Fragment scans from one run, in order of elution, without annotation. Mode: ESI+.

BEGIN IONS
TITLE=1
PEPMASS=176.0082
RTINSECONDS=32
76.998 11
86.003 35
86.991 10
95.008 100
96.008 14
97.003 5
99.990 5
104.013 28
105.013 5
107.000 6
116.007 36
125.012 5
138.997 4
146.004 12
END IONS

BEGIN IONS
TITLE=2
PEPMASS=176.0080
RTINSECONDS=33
70.063 4
76.998 10
77.998 6
86.004 54
88.996 4
95.008 100
99.990 4
104.013 31
107.988 4
116.004 37
116.986 5
117.999 6
120.003 5
125.010 20
END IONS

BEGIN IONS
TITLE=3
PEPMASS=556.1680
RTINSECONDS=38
91.053 42
163.035 16
163.072 12
172.039 13
173.057 12
198.036 9
207.042 12
219.039 10
228.042 13
233.076 12
279.066 17
286.128 10
288.075 100
422.128 14
END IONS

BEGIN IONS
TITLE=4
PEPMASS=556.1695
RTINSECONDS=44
91.053 15
145.063 8
163.074 6
168.018 8
169.059 6
172.039 8
173.060 8
207.032 6
228.049 18
233.080 7
237.050 8
288.075 100
289.072 8
422.121 17
END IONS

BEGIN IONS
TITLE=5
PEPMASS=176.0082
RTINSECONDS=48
76.995 12
77.988 7
86.002 38
86.084 8
86.989 6
88.957 4
93.119 5
95.008 100
104.013 57
116.006 28
120.002 4
125.006 5
146.006 15
151.913 5
END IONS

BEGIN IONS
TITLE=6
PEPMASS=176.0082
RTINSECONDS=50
76.993 15
79.019 11
86.003 31
95.009 100
95.998 14
104.011 33
105.011 10
106.998 16
107.980 11
109.021 9
116.006 85
125.009 20
136.999 10
147.007 10
END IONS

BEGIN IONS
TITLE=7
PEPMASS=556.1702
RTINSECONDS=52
91.053 19
164.078 6
168.019 7
181.043 6
207.042 16
219.043 14
228.044 24
233.077 6
234.082 11
279.068 14
286.126 10
288.076 100
291.086 10
422.127 9
END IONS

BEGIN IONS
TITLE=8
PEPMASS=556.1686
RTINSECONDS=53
91.055 21
145.062 6
172.038 6
174.063 8
186.986 7
201.021 7
207.032 7
219.039 12
228.048 9
234.093 8
287.135 6
288.077 100
325.058 6
422.121 10
END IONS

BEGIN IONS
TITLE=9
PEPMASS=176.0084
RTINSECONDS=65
76.998 6
81.995 6
84.926 7
86.004 17
86.994 5
95.010 100
95.997 14
97.005 7
97.998 7
104.013 11
108.999 10
116.006 34
125.013 8
147.005 7
END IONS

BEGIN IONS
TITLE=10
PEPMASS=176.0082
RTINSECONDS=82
76.998 20
86.004 100
86.995 19
95.008 94
95.999 45
99.038 6
102.952 6
104.014 71
108.005 6
109.985 8
116.004 49
118.982 7
125.010 10
146.010 27
END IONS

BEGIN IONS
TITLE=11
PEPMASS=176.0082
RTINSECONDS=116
77.000 11
77.983 6
86.002 56
87.004 13
95.009 100
96.005 20
100.978 7
103.993 6
104.013 35
109.024 9
116.006 35
118.944 9
125.011 28
146.008 15
END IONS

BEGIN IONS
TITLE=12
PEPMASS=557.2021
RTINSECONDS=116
79.020 30
121.064 5
123.044 100
124.047 5
131.048 17
149.059 66
150.063 9
163.075 29
165.055 27
166.056 5
193.087 8
207.099 4
311.125 6
329.140 41
END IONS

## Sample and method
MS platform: Maxis II HD Bruker q-TOF
Preparation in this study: Pooled pure compounds per plate column, analysed by LC-ESI-MS/MS on a Maxis II HD Bruker q-TOF in positive mode with one LC method.
Run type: standard
Material: 4-hydroxy-5-(1,2,3-trihydroxy-3-phenylpropyl)oxolan-2-one
Project: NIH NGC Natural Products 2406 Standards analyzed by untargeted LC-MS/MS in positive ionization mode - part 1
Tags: Natural Products, NIH, Standards, Spectral libraries, Pure compounds
Accession: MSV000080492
